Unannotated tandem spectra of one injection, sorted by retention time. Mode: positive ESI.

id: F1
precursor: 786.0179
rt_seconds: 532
# ProductMz,intensity [%]
87.0433,20
200.1255,4
203.1295,4
229.1417,2
258.1626,3
717.4951,2
733.5001,3
762.5134,6
763.0141,6
763.5098,3
783.0345,37
783.5411,36
784.0443,21
786.0176,100

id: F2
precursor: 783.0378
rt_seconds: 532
# ProductMz,intensity [%]
87.0427,41
117.0913,11
198.1243,5
203.1240,17
229.1442,6
258.1622,11
530.8342,5
762.5248,13
763.0137,14
779.5442,6
780.5663,10
781.0571,19
781.5292,7
783.0381,100

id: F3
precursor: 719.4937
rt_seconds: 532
# ProductMz,intensity [%]
87.0421,6
91.0633,4
99.0804,4
190.8979,4
235.1543,9
293.2043,6
409.1210,4
429.2897,4
654.8857,4
697.3743,4
716.9720,5
717.0125,8
717.5255,22
719.4938,100

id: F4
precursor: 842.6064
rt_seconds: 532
# ProductMz,intensity [%]
99.0748,11
101.0705,12
117.0933,28
175.1304,28
200.1220,11
233.1746,25
331.2238,13
337.1013,16
756.5140,17
756.9910,10
833.5864,12
840.8984,24
841.0766,11
842.6086,100

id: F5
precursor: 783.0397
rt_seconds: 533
# ProductMz,intensity [%]
87.0435,33
117.0893,7
175.1342,6
200.1190,8
229.1533,6
258.1670,8
337.1042,6
762.5118,10
763.0151,18
763.5150,6
780.5459,7
780.5925,10
781.0632,12
783.0367,100

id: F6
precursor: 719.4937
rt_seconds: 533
# ProductMz,intensity [%]
87.0402,4
115.0732,5
117.0887,4
157.1239,7
215.1565,3
244.1633,4
256.1763,3
293.7048,2
337.1098,3
350.2575,3
717.0121,10
717.5224,7
717.5472,8
719.4916,100

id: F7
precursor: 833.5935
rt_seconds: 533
# ProductMz,intensity [%]
81.0320,20
115.0719,12
117.0911,99
159.1411,20
175.1324,100
186.1204,28
215.1451,23
233.1730,32
244.1717,41
261.7116,14
291.2126,22
302.2062,27
331.2089,12
337.1017,15

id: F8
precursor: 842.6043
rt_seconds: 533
# ProductMz,intensity [%]
117.0918,67
171.1002,13
175.1357,20
190.8981,15
215.1431,16
233.1765,17
244.1669,17
337.1014,21
429.2912,13
561.3750,13
757.4859,11
839.6329,12
840.9076,18
842.6053,100

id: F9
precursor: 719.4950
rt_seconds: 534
# ProductMz,intensity [%]
81.0303,4
87.0425,4
117.0911,5
157.1217,7
264.1840,6
293.1941,3
322.1839,3
520.1312,3
641.4539,4
690.9886,3
709.4922,4
717.0189,21
717.5139,11
719.4899,100

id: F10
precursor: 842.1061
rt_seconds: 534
# ProductMz,intensity [%]
101.0952,12
117.0894,39
175.1321,21
215.1511,11
233.1800,10
302.2147,11
337.1010,19
387.2421,12
756.4965,14
757.0011,11
833.5924,10
839.6358,10
839.9155,12
842.1024,100

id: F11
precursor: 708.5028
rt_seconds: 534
# ProductMz,intensity [%]
81.0297,12
157.1255,27
206.1392,22
235.1606,19
265.1857,16
365.1378,100
366.1336,23
427.2759,11
704.4719,10
704.9744,62
705.4313,15
705.4798,20
705.8086,11
706.4788,12

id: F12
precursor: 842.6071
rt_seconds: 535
# ProductMz,intensity [%]
117.0896,13
175.1323,23
273.1876,10
313.1991,9
337.1066,15
349.2562,13
365.1307,13
371.2531,11
447.2968,20
834.0829,16
839.6204,14
840.6244,16
841.0978,18
842.6047,100

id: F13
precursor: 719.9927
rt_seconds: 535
# ProductMz,intensity [%]
99.0822,8
117.0875,9
157.1256,8
175.1317,11
190.9075,6
206.1413,15
229.1421,5
337.1034,6
383.2585,5
386.7407,6
717.0028,10
717.5359,11
718.4910,27
719.9963,100

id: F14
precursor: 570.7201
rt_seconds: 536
# ProductMz,intensity [%]
170.0214,6
215.1454,9
282.2809,19
283.2812,28
284.2785,7
299.3102,7
300.3196,12
310.3047,7
311.3205,22
380.2515,8
467.3230,11
567.5760,13
568.5714,12
570.7172,100

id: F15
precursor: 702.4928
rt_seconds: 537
# ProductMz,intensity [%]
81.0290,29
101.0971,26
115.0762,22
157.1229,37
184.8883,22
203.1263,32
286.8739,35
337.1072,22
365.1344,47
631.9468,27
681.9796,44
698.9752,45
699.9780,29
702.4971,100

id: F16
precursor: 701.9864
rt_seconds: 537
# ProductMz,intensity [%]
81.0372,20
99.0773,50
117.0938,24
157.1205,55
262.1979,20
365.1349,78
648.4560,20
698.4773,35
698.9546,43
699.4839,100
699.5339,30
699.9899,24
700.2560,21
700.4747,41

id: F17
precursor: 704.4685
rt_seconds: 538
# ProductMz,intensity [%]
99.0787,6
117.0896,8
157.1252,7
159.1374,7
206.1385,5
230.1224,5
365.1352,18
366.1320,5
369.2355,7
454.9934,6
652.4478,6
701.9861,31
702.4847,16
704.4720,100

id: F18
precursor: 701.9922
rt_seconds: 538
# ProductMz,intensity [%]
87.0454,73
119.0981,30
157.1208,100
229.1460,36
250.2085,26
405.2703,29
410.8003,25
487.3196,31
596.9089,25
698.4453,95
698.9636,60
699.4623,82
699.9815,58
701.9965,84

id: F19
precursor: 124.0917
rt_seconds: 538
# ProductMz,intensity [%]
83.0607,96
115.9561,100

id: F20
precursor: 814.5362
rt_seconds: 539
# ProductMz,intensity [%]
87.0445,20
99.0799,4
159.1356,5
185.1164,4
200.1205,6
203.1311,4
252.1670,4
337.1047,3
563.3833,3
763.4969,5
792.5456,5
812.0645,31
812.5623,25
814.5363,100

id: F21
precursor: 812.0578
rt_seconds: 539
# ProductMz,intensity [%]
87.0442,59
189.1277,14
226.1216,17
255.0854,18
337.1057,25
341.2064,16
421.9621,19
557.3853,14
755.7851,14
763.5156,14
791.5385,25
808.5488,24
810.0758,23
812.0585,100

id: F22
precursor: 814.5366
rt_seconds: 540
# ProductMz,intensity [%]
81.0315,2
87.0436,12
117.0928,4
203.1261,3
337.1072,5
365.1507,3
587.5470,3
791.5406,7
792.0344,4
792.5286,3
804.5674,3
812.0612,39
812.5610,29
814.5377,100

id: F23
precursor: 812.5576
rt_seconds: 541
# ProductMz,intensity [%]
87.0431,61
115.0777,10
145.0842,10
200.1253,13
371.2403,11
728.4547,9
763.0192,9
764.1644,9
791.5277,48
792.0355,29
792.5313,16
793.0477,10
809.5807,15
812.5596,100

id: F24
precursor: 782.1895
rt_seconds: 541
# ProductMz,intensity [%]
204.1585,34
224.0651,28
225.0448,31
299.0729,41
337.1052,39
356.0774,25
357.0654,28
361.0186,25
373.1022,40
448.1092,20
612.8918,23
675.5526,21
779.5011,35
782.1956,100

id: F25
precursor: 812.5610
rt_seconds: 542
# ProductMz,intensity [%]
81.0309,22
87.0439,90
117.0905,16
203.1301,16
261.1691,16
337.1091,21
417.2462,15
791.5318,88
792.0303,52
792.5376,38
809.5863,42
810.0868,28
810.5818,14
812.5596,100

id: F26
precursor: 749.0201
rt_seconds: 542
# ProductMz,intensity [%]
81.0330,12
87.0428,37
117.0884,7
157.1175,7
175.1342,21
273.1843,7
285.8199,7
727.4777,10
745.4997,7
746.0257,18
746.5462,13
747.0366,10
747.5167,16
749.0182,100

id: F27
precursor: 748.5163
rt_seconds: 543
# ProductMz,intensity [%]
87.0433,15
117.0919,16
157.1247,15
175.1331,6
186.1270,7
206.1355,8
233.1745,8
264.1818,6
322.2250,6
744.8353,6
745.1658,7
746.0380,40
746.5382,12
748.5143,100

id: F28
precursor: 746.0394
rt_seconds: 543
# ProductMz,intensity [%]
81.0306,26
87.0447,72
115.0745,28
117.0921,100
145.0876,27
175.1342,78
206.1474,21
293.1973,25
301.0790,21
337.0988,28
389.2446,24
576.9938,25
744.1604,29
746.0364,49

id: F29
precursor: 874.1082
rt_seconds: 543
# ProductMz,intensity [%]
460.2305,5
461.2334,9
505.2264,5
533.2567,26
534.2648,12
592.2719,18
593.2731,59
594.2791,25
870.5579,5
871.1334,15
871.5735,100
872.1317,9
872.5793,65
874.1075,91

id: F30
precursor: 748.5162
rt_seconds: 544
# ProductMz,intensity [%]
87.0449,4
117.0921,13
157.1185,4
175.1340,14
190.8964,5
215.1438,9
233.1759,6
291.2115,4
466.3078,4
701.4829,5
744.8445,5
746.0362,16
746.5374,8
748.5117,100

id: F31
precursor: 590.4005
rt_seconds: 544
# ProductMz,intensity [%]
117.0893,2
157.1050,2
233.1729,1
247.8320,1
254.9817,1
267.1752,1
310.3121,7
313.1981,1
568.6942,1
587.5488,100
588.3712,3
588.4775,4
588.5529,42
590.3976,23

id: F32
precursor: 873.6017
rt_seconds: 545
# ProductMz,intensity [%]
117.0909,4
186.1222,4
460.2232,7
461.2318,6
533.2549,27
534.2621,10
592.2650,16
593.2770,40
594.2809,16
595.2846,4
871.1289,21
871.4299,4
871.5766,88
873.6028,100

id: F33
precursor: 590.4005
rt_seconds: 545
# ProductMz,intensity [%]
117.0923,3
233.1736,3
244.1661,3
286.8575,2
310.3123,2
327.3400,2
571.2604,3
587.4278,4
587.5505,100
588.3839,4
588.4352,3
588.4745,2
588.5523,60
590.4010,32

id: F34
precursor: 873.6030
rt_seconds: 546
# ProductMz,intensity [%]
175.1328,4
459.2222,4
460.2220,5
533.2544,25
534.2590,11
592.2692,16
593.2750,40
594.2771,16
595.2864,7
870.1067,3
870.6166,4
871.1251,16
871.5741,91
873.5992,100

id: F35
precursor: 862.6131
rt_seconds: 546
# ProductMz,intensity [%]
115.0741,24
117.0906,100
175.1322,87
186.1241,41
215.1495,16
233.1749,34
244.1679,30
273.1808,18
302.2225,18
302.7121,21
313.1940,15
331.2317,17
371.2374,16
795.5527,15

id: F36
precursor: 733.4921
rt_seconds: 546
# ProductMz,intensity [%]
81.0303,8
87.0449,6
101.0971,5
117.0907,10
157.1237,9
206.1415,14
273.2072,6
295.1881,5
337.0998,7
689.4496,10
711.4885,5
731.0161,19
731.5034,11
733.4897,100

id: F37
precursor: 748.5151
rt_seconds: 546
# ProductMz,intensity [%]
101.0970,7
115.0739,5
117.0907,8
157.1196,5
175.1334,14
186.1245,7
262.2017,6
291.2191,9
331.2102,5
337.1051,5
429.2803,5
746.0392,20
746.5439,17
748.5125,100

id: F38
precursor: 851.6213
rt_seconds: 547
# ProductMz,intensity [%]
101.0954,11
117.0905,100
147.0095,11
157.1246,14
175.1337,77
190.8862,12
204.1554,22
231.1597,12
233.1726,43
291.2187,27
349.2545,11
526.7312,11
807.9987,25
850.1176,11

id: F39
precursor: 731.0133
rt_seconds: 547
# ProductMz,intensity [%]
87.0425,22
99.0804,25
175.1298,41
235.1699,23
686.4608,28
690.4449,23
710.9871,29
711.9947,36
727.4709,51
727.9803,68
728.4913,93
729.0063,43
729.4909,26
731.0120,100

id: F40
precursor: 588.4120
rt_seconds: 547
# ProductMz,intensity [%]
82.9441,35
99.0823,36
100.8783,41
175.1323,48
186.1239,58
215.1411,100
247.8272,34
286.8380,36
289.7695,42
310.3056,39
400.7222,37
487.3346,41
570.1965,37
585.2131,41

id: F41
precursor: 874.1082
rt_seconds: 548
# ProductMz,intensity [%]
117.0913,4
460.2291,6
461.2339,5
533.2546,28
534.2590,15
592.2686,14
593.2745,52
594.2788,20
870.5652,4
871.1237,16
871.5715,100
872.1261,10
872.5800,72
874.1071,83

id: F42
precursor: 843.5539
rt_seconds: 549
# ProductMz,intensity [%]
87.0452,19
99.0811,4
115.0774,4
203.1279,7
233.1729,4
337.1049,8
820.5516,5
821.5599,6
822.5607,4
840.2620,4
841.0780,24
841.5796,23
841.9261,5
843.5589,100

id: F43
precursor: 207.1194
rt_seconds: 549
# ProductMz,intensity [%]
83.0602,11
124.0868,34
125.0694,5
148.0870,67
149.0903,9
165.1130,100
166.0987,37
191.1414,3
203.2526,4

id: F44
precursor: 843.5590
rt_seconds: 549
# ProductMz,intensity [%]
87.0439,17
115.0748,6
123.0544,3
203.1287,5
258.1605,3
287.1881,3
337.1000,4
820.5482,4
821.0457,4
841.0184,3
841.0794,27
841.2374,4
841.5771,33
843.5590,100

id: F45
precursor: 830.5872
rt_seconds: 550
# ProductMz,intensity [%]
87.0441,100
88.0483,12
115.0775,16
117.0907,23
200.1227,23
203.1282,32
229.1397,19
233.1783,16
258.1612,14
261.1708,16
337.1177,16
665.5447,14
828.5500,17
829.0604,21

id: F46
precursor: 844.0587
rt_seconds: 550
# ProductMz,intensity [%]
87.0440,19
115.0752,3
185.1166,3
200.1221,4
337.1062,14
820.5494,7
821.0520,4
821.5576,5
840.8904,5
841.0740,28
841.5825,26
841.9148,3
842.0854,15
844.0562,100

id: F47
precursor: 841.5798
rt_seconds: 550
# ProductMz,intensity [%]
87.0441,68
203.1294,11
287.1887,13
337.1033,52
591.3792,12
763.4863,11
792.0269,13
820.5524,43
821.0548,32
821.5419,14
838.6189,19
839.0953,11
839.5945,17
841.5795,100

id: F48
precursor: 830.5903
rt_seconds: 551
# ProductMz,intensity [%]
87.0443,100
117.0892,20
166.0995,7
175.1343,18
200.1259,11
203.1286,24
229.1408,17
233.1746,12
258.1668,19
287.1830,10
316.2055,8
337.1059,11
827.9834,7
828.5491,9

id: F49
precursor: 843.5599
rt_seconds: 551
# ProductMz,intensity [%]
87.0446,15
200.1272,2
203.1269,3
287.1853,2
337.1033,6
791.5367,2
820.5482,10
821.0593,5
821.5591,3
840.8994,3
841.0849,26
841.5839,23
841.9109,2
843.5555,100

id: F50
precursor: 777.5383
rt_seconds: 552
# ProductMz,intensity [%]
99.0802,17
117.0903,16
157.1218,13
203.1296,10
228.8115,9
371.0969,12
371.2354,10
478.1644,9
545.3775,10
693.9854,10
773.5567,10
775.0535,19
775.5717,20
777.5314,100

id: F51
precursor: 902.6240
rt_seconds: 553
# ProductMz,intensity [%]
108.0825,6
117.0927,9
175.1311,15
291.2132,6
680.0019,6
732.6489,18
735.4573,9
816.5418,7
899.6146,7
899.8770,6
900.1547,15
900.3157,7
900.6467,13
902.6265,100

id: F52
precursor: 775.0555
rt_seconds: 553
# ProductMz,intensity [%]
87.0420,41
117.0922,45
175.1362,32
185.1229,29
215.1657,40
229.1465,40
239.9143,43
244.1683,41
264.1720,82
337.1119,100
371.2433,39
692.4308,28
772.6702,54
775.0535,89

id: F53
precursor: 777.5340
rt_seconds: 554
# ProductMz,intensity [%]
99.0819,7
117.0900,15
157.1215,11
244.1738,6
337.1055,8
371.1105,7
447.2941,7
659.8771,6
710.9292,6
760.2227,6
775.0533,34
775.4695,6
775.5728,25
777.5367,100

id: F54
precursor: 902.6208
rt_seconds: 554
# ProductMz,intensity [%]
117.0936,8
158.1309,5
291.2082,4
516.6646,5
546.3622,6
733.6237,6
814.5297,10
844.5159,5
870.5686,5
880.5997,5
899.9975,5
900.1627,15
900.6518,20
902.6218,100

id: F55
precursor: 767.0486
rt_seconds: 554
# ProductMz,intensity [%]
81.0321,25
99.0803,45
157.1229,53
235.1632,71
293.2079,25
322.2219,33
763.0179,45
763.5220,100
763.8431,56
764.0145,27
764.1860,62
764.5239,85
765.1957,48
765.5197,29

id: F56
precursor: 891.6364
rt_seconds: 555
# ProductMz,intensity [%]
81.0315,21
117.0909,100
118.0915,17
175.1321,47
186.1227,39
190.9024,15
215.1455,22
233.1785,32
244.1694,33
273.1879,22
291.2177,22
337.1082,16
349.2572,15
389.2659,19

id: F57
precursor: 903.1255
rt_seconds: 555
# ProductMz,intensity [%]
117.0905,10
175.1320,3
291.2134,6
587.5493,4
732.6441,4
733.6460,3
735.4500,4
899.2779,4
899.9648,5
900.1492,16
900.6591,13
901.1506,10
901.6124,11
903.1299,100

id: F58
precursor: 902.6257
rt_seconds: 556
# ProductMz,intensity [%]
117.0917,9
175.1293,5
233.1745,5
365.1344,4
490.3547,3
732.6564,4
735.4767,4
815.0243,4
899.2407,4
899.6150,5
899.9968,3
900.1508,21
900.6510,19
902.6260,100

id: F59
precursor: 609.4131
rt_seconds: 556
# ProductMz,intensity [%]
81.0312,17
87.0441,9
89.9089,10
101.0745,9
117.0895,11
157.1159,8
247.8077,6
283.2578,7
331.6951,7
371.2237,6
525.3376,12
602.0835,11
606.3770,10
609.4171,100

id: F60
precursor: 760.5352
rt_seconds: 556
# ProductMz,intensity [%]
101.0712,45
117.0996,21
175.1279,26
203.1240,39
248.1687,22
261.7114,20
278.7968,19
371.2431,27
641.4296,22
739.4883,22
757.0051,31
757.5041,49
758.0231,40
760.5397,100

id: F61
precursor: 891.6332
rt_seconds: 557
# ProductMz,intensity [%]
99.0787,12
117.0911,100
157.1268,12
175.1333,62
186.1212,35
190.9023,11
215.1469,40
233.1707,26
244.1664,27
273.1887,21
291.2201,37
302.2048,22
331.2279,12
887.5905,11

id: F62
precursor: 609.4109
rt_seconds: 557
# ProductMz,intensity [%]
81.0311,7
115.0724,5
175.1311,6
186.1284,12
187.1229,6
215.1480,9
287.1844,6
293.2093,6
302.2047,8
380.2340,6
467.3220,6
555.3859,6
604.4078,7
609.4169,100

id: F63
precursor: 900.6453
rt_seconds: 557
# ProductMz,intensity [%]
87.0421,30
117.0891,55
157.1228,23
175.1342,32
284.8216,18
291.2164,19
587.5496,34
698.4942,18
732.6547,18
841.9014,17
842.2477,18
897.1115,19
898.9406,17
900.6555,100

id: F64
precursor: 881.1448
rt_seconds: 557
# ProductMz,intensity [%]
117.0914,100
173.1223,15
175.1344,73
204.1562,19
233.1735,59
234.1829,24
291.2240,37
320.2480,14
337.1102,17
554.9072,15
823.5463,14
878.6238,27
878.9760,15
879.0682,23

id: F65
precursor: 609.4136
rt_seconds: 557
# ProductMz,intensity [%]
81.0314,16
117.0894,13
157.1053,9
186.1202,11
215.1468,8
233.1760,12
244.1657,9
247.8269,9
267.1778,10
302.2116,11
325.1569,8
565.3657,9
602.0767,8
609.4134,100

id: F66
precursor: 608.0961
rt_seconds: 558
# ProductMz,intensity [%]
81.0290,48
101.0954,92
228.8156,49
267.1800,64
267.8427,51
313.2048,57
365.2172,56
389.2643,62
447.3224,69
570.5504,74
603.3969,52
605.3914,79
605.4238,80
606.3920,100

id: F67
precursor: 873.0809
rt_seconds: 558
# ProductMz,intensity [%]
87.0441,12
460.2234,8
505.2180,9
533.2540,26
534.2619,14
592.2715,12
593.2761,44
594.2811,15
595.2828,8
870.1013,33
870.6067,31
871.1035,21
871.5735,92
873.0801,100

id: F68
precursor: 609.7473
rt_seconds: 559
# ProductMz,intensity [%]
81.0314,12
113.0966,5
117.0895,11
175.1316,10
186.1225,14
305.8703,5
360.2516,6
387.2379,6
466.3254,6
525.8831,5
545.3646,5
546.3547,5
561.3635,5
609.7516,100

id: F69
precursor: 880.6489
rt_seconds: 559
# ProductMz,intensity [%]
99.0813,18
115.0775,24
117.0911,83
118.0960,17
157.1248,18
175.1345,100
204.1549,24
233.1766,68
262.1969,21
291.2198,19
349.2610,12
365.1415,14
877.6711,15
878.6276,12

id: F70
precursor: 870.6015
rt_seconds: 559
# ProductMz,intensity [%]
87.0433,42
203.1325,14
337.1024,11
459.2123,12
460.2208,13
461.2264,12
533.2532,53
534.2581,19
592.2675,29
593.2780,100
594.2790,33
849.5746,13
850.0658,13
870.6069,27

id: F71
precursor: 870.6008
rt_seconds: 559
# ProductMz,intensity [%]
87.0424,34
207.1234,13
258.1628,11
459.2219,22
460.2276,18
461.2371,13
533.2589,47
534.2596,19
592.2703,29
593.2731,100
594.2772,42
849.5759,14
850.0811,21
870.5947,39

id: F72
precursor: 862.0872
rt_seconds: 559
# ProductMz,intensity [%]
87.0446,100
88.0502,8
101.0959,13
117.0905,14
137.1056,11
166.1266,10
175.1337,22
200.1282,26
203.1344,24
229.1425,13
233.1726,17
258.1628,20
287.1870,8
319.2218,14

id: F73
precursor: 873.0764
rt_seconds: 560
# ProductMz,intensity [%]
87.0445,13
460.2218,7
461.2382,5
533.2507,17
534.2582,7
592.2707,5
593.2766,32
594.2778,14
849.5866,7
870.1009,24
870.5993,35
871.1018,14
871.5750,65
873.0826,100

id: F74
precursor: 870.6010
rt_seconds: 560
# ProductMz,intensity [%]
87.0452,25
459.2224,13
461.2376,12
533.2541,57
534.2528,20
592.2766,26
593.2731,100
594.2786,26
849.5732,15
850.0597,11
850.5797,18
867.6176,12
868.1331,13
870.5956,43

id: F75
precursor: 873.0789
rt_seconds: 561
# ProductMz,intensity [%]
87.0447,12
533.2542,15
534.2544,9
592.2647,9
593.2755,34
594.2811,6
849.5673,9
850.0825,6
850.5752,5
870.1003,30
870.5980,29
871.1123,25
871.5778,61
873.0795,100

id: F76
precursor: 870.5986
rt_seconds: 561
# ProductMz,intensity [%]
87.0451,38
117.0905,21
157.1216,18
337.1184,14
460.2288,26
533.2559,70
534.2547,15
592.2681,20
593.2776,100
594.2781,47
849.5698,21
850.0811,15
867.6243,16
870.5988,62

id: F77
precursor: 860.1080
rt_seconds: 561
# ProductMz,intensity [%]
87.0435,100
99.0790,12
115.0741,13
117.0893,34
145.0801,12
175.1363,15
190.9022,16
200.1195,18
201.1271,14
203.1268,40
233.1771,18
258.1589,31
316.2105,21
337.1032,11

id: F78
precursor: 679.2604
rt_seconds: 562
# ProductMz,intensity [%]
87.0182,4
87.0437,4
195.8050,4
226.1198,5
244.1682,4
337.1052,54
338.1066,11
365.0724,4
365.1358,100
366.1384,22
631.3997,4
675.4313,4
675.9054,4
677.4130,31

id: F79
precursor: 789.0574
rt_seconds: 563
# ProductMz,intensity [%]
81.0302,24
117.0940,25
157.1237,27
190.9058,26
235.1520,29
295.8596,24
740.0110,27
747.5035,19
762.5600,23
768.5141,30
785.5057,100
786.0072,29
786.5193,35
787.0303,53

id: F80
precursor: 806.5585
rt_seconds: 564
# ProductMz,intensity [%]
87.0416,16
101.0699,23
186.1223,11
206.1404,9
215.1433,9
215.1647,18
229.1410,16
345.2319,9
507.3337,9
802.8948,10
804.0850,41
804.5738,17
805.0464,12
806.5511,100

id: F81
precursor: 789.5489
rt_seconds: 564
# ProductMz,intensity [%]
87.0444,48
175.1300,52
177.1223,37
190.9039,100
203.1263,45
284.8143,42
769.0411,34
785.5197,73
786.0127,75
786.5480,77
787.0315,95
787.5433,74
787.6628,38
789.5563,36

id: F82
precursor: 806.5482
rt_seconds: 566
# ProductMz,intensity [%]
87.0445,5
99.0787,5
117.0908,6
157.1215,9
186.1227,9
238.1448,3
293.2052,5
368.2418,3
469.2061,4
505.3480,4
760.5196,4
804.0731,12
804.5809,27
806.5574,100

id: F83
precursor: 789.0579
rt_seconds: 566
# ProductMz,intensity [%]
115.0703,24
117.0939,41
157.1243,40
190.9013,23
215.1683,23
233.1708,27
446.2420,25
785.5203,100
786.0148,75
786.5086,67
786.5515,37
786.9973,25
787.0484,71
789.0505,68

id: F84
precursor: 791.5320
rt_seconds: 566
# ProductMz,intensity [%]
87.0435,12
99.0833,8
117.0909,12
157.1232,20
206.1431,9
235.1631,9
264.1788,12
284.8154,9
389.2496,7
769.0301,7
788.5324,9
789.0587,21
789.5578,23
791.5375,100

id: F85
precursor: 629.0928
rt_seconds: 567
# ProductMz,intensity [%]
117.0920,14
175.1359,7
185.0959,7
190.9024,21
215.1257,6
298.2048,6
313.1964,9
325.2130,7
613.4343,7
626.4536,6
626.4993,7
626.7659,7
627.0736,9
629.0977,100

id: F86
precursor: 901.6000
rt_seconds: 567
# ProductMz,intensity [%]
87.0439,10
117.0905,7
233.1800,6
261.1720,6
287.1934,7
302.2058,6
735.4484,6
878.5969,14
879.0987,7
879.5975,8
899.1157,29
899.6183,34
899.9373,6
901.6010,100

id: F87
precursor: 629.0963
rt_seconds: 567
# ProductMz,intensity [%]
117.0919,13
186.1243,28
190.8999,35
197.1186,6
243.0412,6
244.1633,10
279.1944,6
302.2062,6
322.2010,6
355.0636,7
391.9060,6
512.2459,7
626.4166,8
629.0940,100

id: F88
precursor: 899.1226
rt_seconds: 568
# ProductMz,intensity [%]
87.0419,32
101.0966,14
117.0935,20
200.1183,12
203.1273,13
313.2010,14
316.2040,19
735.4543,16
841.1835,17
878.5925,22
879.0939,50
879.6007,24
881.5934,12
899.1295,100

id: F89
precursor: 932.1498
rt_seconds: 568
# ProductMz,intensity [%]
87.0431,4
101.0726,4
117.0908,5
175.1329,5
233.1736,4
337.1024,5
447.2759,4
880.9637,4
928.6600,4
929.1667,13
929.6696,11
930.1647,15
930.6343,17
932.1484,100

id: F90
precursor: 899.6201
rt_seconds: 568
# ProductMz,intensity [%]
87.0432,44
117.0929,22
203.1299,13
341.1965,13
365.1328,14
814.5276,13
820.5444,15
878.5950,28
879.0959,50
879.5941,15
881.5881,26
896.6532,21
897.6263,16
899.6250,100

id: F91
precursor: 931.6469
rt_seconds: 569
# ProductMz,intensity [%]
81.0290,3
117.0913,4
131.0391,2
175.1310,5
244.1680,2
275.1036,2
337.1112,6
447.2918,3
791.5495,2
880.2895,5
928.6490,7
929.1744,13
929.6779,20
931.6473,100

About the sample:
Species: Homo sapiens
Mass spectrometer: maXis
Preparation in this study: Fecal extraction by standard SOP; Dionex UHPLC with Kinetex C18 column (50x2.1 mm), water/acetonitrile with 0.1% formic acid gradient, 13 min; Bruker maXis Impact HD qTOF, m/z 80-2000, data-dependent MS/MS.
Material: feces
Title: Danone fermentation study
Accession: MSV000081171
